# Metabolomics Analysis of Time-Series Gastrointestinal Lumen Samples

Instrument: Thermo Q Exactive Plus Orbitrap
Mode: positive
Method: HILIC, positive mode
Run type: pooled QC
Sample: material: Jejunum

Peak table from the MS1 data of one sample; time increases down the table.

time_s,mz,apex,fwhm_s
500,456.3192,3.7e5,5
500,276.1563,3.1e5,3
501,118.0654,2.4e6,10
501,115.1233,1.2e6,3
501,306.1668,3.9e5,3
501,60.0448,5.4e5,41
501,214.1505,4.0e5,7
502,83.0606,1.3e6,4
502,246.1456,1.1e6,3
502,268.1276,4.4e5,3
502,362.1931,3.6e5,3
502,214.1092,2.2e5,11
503,406.1331,1.6e6,3
503,115.1233,1.3e6,6
503,239.1013,4.1e5,10
503,206.1029,3.4e5,3
503,375.1885,2.8e5,5
503,319.0647,2.3e5,2
503,479.1383,2.2e5,3
503,489.2833,2.1e6,3
503,102.1280,1.7e6,5
503,335.0957,1.1e6,4
503,112.0872,9.8e5,4
503,164.0298,8.0e5,5
503,280.1398,4.9e5,13
503,382.2458,3.8e5,2
503,294.1458,2.5e5,3
503,397.1706,2.5e5,3
503,377.0854,2.2e5,6
504,176.0922,5.2e5,3
504,107.0866,4.6e5,3
504,79.0916,3.9e5,3
504,203.1143,3.8e5,3
504,142.0478,2.4e5,2
504,102.0552,9.4e5,2
504,214.0295,3.6e5,4
504,169.0613,2.7e5,4
504,293.0852,2.2e5,3
505,310.1405,7.2e5,3
505,244.1300,7.0e5,3
505,332.1227,3.3e5,3
505,247.1296,1.5e6,2
505,269.1137,1.2e6,3
505,291.0960,6.7e5,3
505,369.1755,6.1e5,4
505,347.1936,3.4e5,5
505,288.1562,5.6e5,3
505,148.0431,3.5e5,3
505,343.1986,2.2e5,5
506,118.0866,1.9e6,2
506,118.0654,2.1e6,5
506,333.1778,2.1e6,3
506,355.1598,1.3e6,3
506,214.1446,5.0e5,2
506,445.1704,2.2e5,4
506,488.2729,2.2e5,3
507,72.0810,1.5e6,7
507,116.1073,1.4e6,6
507,320.1613,2.2e5,3
507,161.0925,2.5e6,3
507,183.0746,7.5e5,3
507,74.1085,2.7e5,17
508,273.1089,1.4e6,3
508,114.0917,8.6e5,29
508,232.1299,5.1e5,2
508,296.1249,4.2e5,3
508,311.1245,3.6e5,4
508,254.1120,2.7e5,3
509,118.0654,2.5e6,5
509,118.0867,2.0e6,3
509,205.1189,1.8e6,3
509,204.0985,9.3e5,3
509,265.1224,8.6e5,3
509,276.1564,4.4e5,6
509,401.2881,3.4e5,3
509,304.1512,3.1e5,7
509,318.1072,3.0e5,3
509,396.1866,3.0e5,5
509,298.1382,2.7e5,6
509,306.1669,6.5e5,3
509,214.0343,5.8e5,7
509,74.0850,2.5e5,9
509,287.1042,2.5e5,3
510,367.1222,1.2e6,3
510,328.1491,2.7e5,3
510,401.2039,2.2e5,4
510,276.1198,8.1e5,3
510,122.0967,7.9e5,37
510,325.1493,4.9e5,4
510,303.1672,3.5e5,4
510,162.0766,2.4e5,6
511,337.1115,2.0e6,3
511,76.0395,1.3e6,3
511,202.0692,1.2e6,2
511,258.1108,4.5e5,3
511,120.0035,3.5e5,3
511,74.1078,2.2e5,2
512,102.1280,1.7e6,7
512,305.0852,5.5e5,2
512,214.0304,4.9e5,3
512,176.0922,4.2e5,3
512,367.1617,3.4e5,3
512,406.1331,3.2e5,5
512,302.1241,2.4e5,4
512,311.1334,1.8e6,3
512,155.0931,4.1e5,7
512,85.0285,4.1e5,1
513,289.1515,1.3e6,3
513,418.1566,8.1e5,3
513,214.1485,5.8e5,14
513,439.1434,2.6e5,3
513,374.2042,2.3e5,5
513,118.0865,2.2e6,10
513,127.0393,1.1e6,2
513,381.0804,7.7e5,5
513,206.1029,6.3e5,7
513,268.1276,5.4e5,3
513,91.2746,4.1e5,4
513,225.1166,2.8e5,7
513,91.2764,2.5e5,4
513,610.2448,2.5e5,2
514,325.1138,1.6e6,3
514,85.0286,1.4e6,2
514,145.0499,1.2e6,3
514,97.0287,1.0e6,3
514,707.2235,9.0e5,3
514,180.0872,7.2e5,6
514,343.1245,7.1e5,3
514,163.0605,5.8e5,3
514,300.1564,4.5e5,5
514,289.0928,4.3e5,3
514,458.2523,4.0e5,10
514,198.0979,2.8e5,3
514,69.0338,2.8e5,3
514,259.0822,2.7e5,3
514,112.0953,2.3e5,52
514,352.1987,2.3e5,7
514,74.0993,2.2e5,8
515,118.0654,2.4e6,6
515,214.1447,4.2e5,1
515,262.1409,2.3e5,2
515,575.2309,2.3e5,2
515,233.1136,2.1e6,4
515,144.9826,8.7e5,120
515,318.1670,2.5e5,7
515,88.1123,5.9e5,6
515,734.3924,3.8e5,4
515,367.6999,3.3e5,3
515,366.2147,2.4e5,6
516,310.1406,3.3e5,3
516,391.2360,2.9e5,8
516,431.3853,2.3e5,27
516,191.1032,9.9e5,3
516,204.0985,6.5e5,3
516,213.0853,3.6e5,3
517,306.1668,4.3e5,4
517,337.1115,4.9e5,3
517,287.2449,4.5e5,4
517,303.1673,2.2e5,3
518,75.1000,1.5e6,4
518,96.0810,3.7e5,137
519,72.0810,1.6e6,10
519,266.1120,1.5e6,4
519,341.1830,1.4e6,9
519,214.1489,6.0e5,12
519,707.2236,5.7e5,3
519,389.1859,5.2e5,4
519,276.1198,4.2e5,3
519,608.2290,2.3e5,3
520,116.1073,1.2e6,21
520,678.3107,2.7e5,3
520,287.1183,2.7e5,4
520,267.1275,2.3e5,4
520,226.1193,1.4e6,11
520,72.0811,1.4e6,3
520,188.0358,9.2e5,3
520,214.0303,5.5e5,4
520,375.1886,4.3e5,3
520,264.1196,3.6e5,2
521,118.0654,2.4e6,8
521,173.0926,5.0e5,6
521,174.1040,2.7e5,4
521,149.0271,2.7e5,3
521,267.1090,2.3e5,3
521,334.1617,2.2e5,3
521,139.1234,2.5e6,23
521,622.2100,2.2e6,5
522,77.0388,1.5e6,84
522,221.0192,3.1e5,4
522,102.1280,1.8e6,14
522,501.2332,1.1e6,4
522,523.2143,7.8e5,4
522,232.1300,4.4e5,3
522,284.1075,2.9e5,3
522,598.2860,2.2e5,2
523,104.1072,2.4e6,3
523,64.5262,2.2e6,3
523,64.5273,1.3e6,3
523,296.0670,9.1e5,4
523,125.0002,5.8e5,3
523,448.1442,3.0e5,4
523,154.1343,2.9e5,4
523,714.1946,2.9e5,2
523,316.1639,2.8e5,3
523,98.9846,2.1e5,2
523,184.0739,4.1e5,3
523,101.0712,3.9e5,5
523,151.1019,1.2e6,4
523,134.0753,8.6e5,4
523,89.0759,6.5e5,3
523,88.0697,5.4e5,4
524,174.0902,2.0e6,5
524,75.1000,1.2e6,3
524,263.1069,4.0e5,6
524,567.2762,3.7e5,3
524,151.0482,3.7e5,5
524,591.3515,3.7e5,4
524,315.1282,3.2e5,3
524,148.0740,3.0e5,4
524,229.1187,2.4e5,5
524,320.1598,2.3e5,2
524,545.2943,2.2e5,3
524,72.0810,1.5e6,3
524,204.0986,4.3e5,4
524,274.1404,3.3e5,2
524,511.1759,2.8e5,7
525,163.1333,1.0e6,203
525,359.1934,4.0e5,4
525,224.1137,2.7e5,5
526,118.0654,2.2e6,5
526,266.1243,2.2e6,6
526,296.1248,6.2e5,3
526,381.1754,6.1e5,3
526,191.0408,3.3e5,6
526,225.0855,3.1e5,5
526,318.1070,2.8e5,3
526,227.1032,1.9e6,11
526,337.1113,4.8e5,4
526,245.1140,4.7e5,5
526,439.1833,3.1e5,3
526,468.2077,3.1e5,3
527,118.0867,2.0e6,3
527,264.1198,2.8e5,3
527,342.1571,2.7e5,4
527,252.0962,1.4e6,4
527,75.1000,1.3e6,12
527,230.1143,1.3e6,4
527,385.2568,5.7e5,10
527,91.0584,3.1e5,2
527,88.0395,2.5e5,4
527,335.0957,2.3e5,3
528,60.0447,8.0e5,44
528,63.0635,5.8e5,3
528,451.1863,4.8e5,4
528,448.1674,3.9e5,4
528,261.0590,3.7e5,2
528,191.1032,1.2e6,3
528,306.1668,3.3e5,3
528,213.0850,2.8e5,3
528,234.1093,2.4e5,2
529,322.1883,1.0e6,7
529,357.2506,5.5e5,4
529,334.1439,2.6e5,3
529,397.1706,3.8e5,4
530,88.0759,2.5e6,9
530,333.1779,5.8e5,4
530,293.0852,3.8e5,3
530,72.0810,1.6e6,6
530,269.1617,1.5e6,5
530,355.1599,3.4e5,6
530,315.1671,2.7e5,3
530,305.1352,2.7e5,4
530,411.1863,2.2e5,4
531,237.0911,4.7e5,5
531,359.2413,2.9e5,4
531,389.2039,2.4e5,3
531,259.0733,2.2e5,3
531,118.0654,2.4e6,5
531,136.0800,1.4e6,2
531,122.0968,8.3e5,8
531,177.0252,2.2e5,6
531,297.1178,7.1e5,3
532,135.0816,1.0e6,2
532,475.1785,7.1e5,4
532,331.2350,6.6e5,3
532,90.0916,5.5e5,34
532,158.0621,4.3e5,5
532,87.0555,4.2e5,4
532,275.1358,3.0e5,3
532,359.2663,2.9e5,4
532,462.2207,2.6e5,4
532,519.1424,2.3e5,3
532,319.1411,2.3e6,4
532,155.0431,1.9e6,5
532,707.2238,1.1e6,5
532,436.7467,7.8e5,3
532,397.2205,4.9e5,3
532,497.1605,2.9e5,4
532,290.1356,2.6e5,5
532,134.0645,2.3e5,4
532,312.1178,2.2e5,4
533,130.0503,2.4e6,2
533,87.0635,1.2e6,2
533,286.1407,7.8e5,4
533,493.1969,7.3e5,3
533,105.0741,6.0e5,3
533,490.1779,5.4e5,3
533,162.0766,5.3e5,11
533,88.0697,4.9e5,3
533,495.2099,4.8e5,3
533,89.0760,3.5e5,3
533,346.1621,3.3e5,2
533,406.1334,3.2e5,3
533,116.0346,2.9e5,4
533,107.0867,2.7e5,3
533,872.4854,2.4e5,3
533,133.0690,1.9e6,3
533,201.0876,1.6e6,5
533,200.1037,1.6e6,3
533,84.0446,1.5e6,3
533,294.1822,1.4e6,3
533,240.0963,1.1e6,3
533,152.0831,7.0e5,3
533,304.1513,7.0e5,3
533,150.0735,6.2e5,3
533,86.0572,5.4e5,3
533,102.0553,4.1e5,3
533,398.2046,3.9e5,10
533,582.2133,2.9e5,4
534,276.1199,2.1e6,4
534,83.0606,7.4e5,28
534,649.1974,4.7e5,3
534,333.1932,3.4e5,3
534,594.2872,2.6e5,2
534,286.0931,1.8e6,2
534,124.0397,3.1e5,3
534,335.0958,2.3e5,4
534,509.1495,2.3e5,6
535,214.1023,1.1e6,57
535,456.2943,7.4e5,4
535,326.1833,4.5e5,4
535,583.1969,2.2e5,2
535,219.0982,1.9e6,3
535,72.0810,1.7e6,10
536,241.0802,6.2e5,3
536,102.1280,1.6e6,10
536,221.1140,1.1e6,3
536,260.1252,7.2e5,2
536,214.0330,6.6e5,23
536,243.0962,3.1e5,3
536,368.1554,2.3e5,3
537,118.0866,2.3e6,7
537,198.0856,1.8e6,2
537,269.1618,1.7e6,5
537,199.0695,1.5e6,2
537,159.0769,1.2e6,3
537,117.1389,4.6e5,47
537,359.2413,4.5e5,4
537,214.1509,3.9e5,3
537,251.1125,3.3e5,2
537,641.3998,3.0e5,3
537,541.1865,2.2e5,2
537,203.0532,3.0e5,1
537,540.2032,3.0e5,2
538,188.1763,1.7e6,3
538,127.0392,5.9e5,1
538,519.2046,5.6e5,3
538,226.0804,3.7e5,3
539,216.0638,1.4e6,3
539,230.1144,7.3e5,4
539,91.0391,5.1e5,1
539,558.1810,3.5e5,2
539,284.1361,3.3e5,3
539,555.2424,3.3e5,3
539,568.1976,2.8e5,3
539,483.2576,2.3e5,3
539,264.1197,3.3e5,3
540,493.1967,7.7e5,8
540,561.2154,6.7e5,3
540,546.2155,5.8e5,3
540,345.1779,5.3e5,8
540,475.1783,4.9e5,5
540,74.0987,4.0e5,6
540,331.2350,3.4e5,5
540,187.0718,2.9e5,3
540,448.2567,2.2e5,3
540,387.1619,1.2e6,8
540,401.1777,9.2e5,8
540,109.0287,8.8e5,5
540,490.1782,7.9e5,4
540,294.1822,5.3e5,4
540,495.2098,4.0e5,4
540,146.9808,3.9e5,104
540,181.0710,2.6e5,4
540,333.1930,2.6e5,4
540,542.1430,2.3e5,7
540,626.2096,2.2e5,2
540,122.0968,8.9e5,6
540,217.1552,7.5e5,3
540,381.0804,7.3e5,23
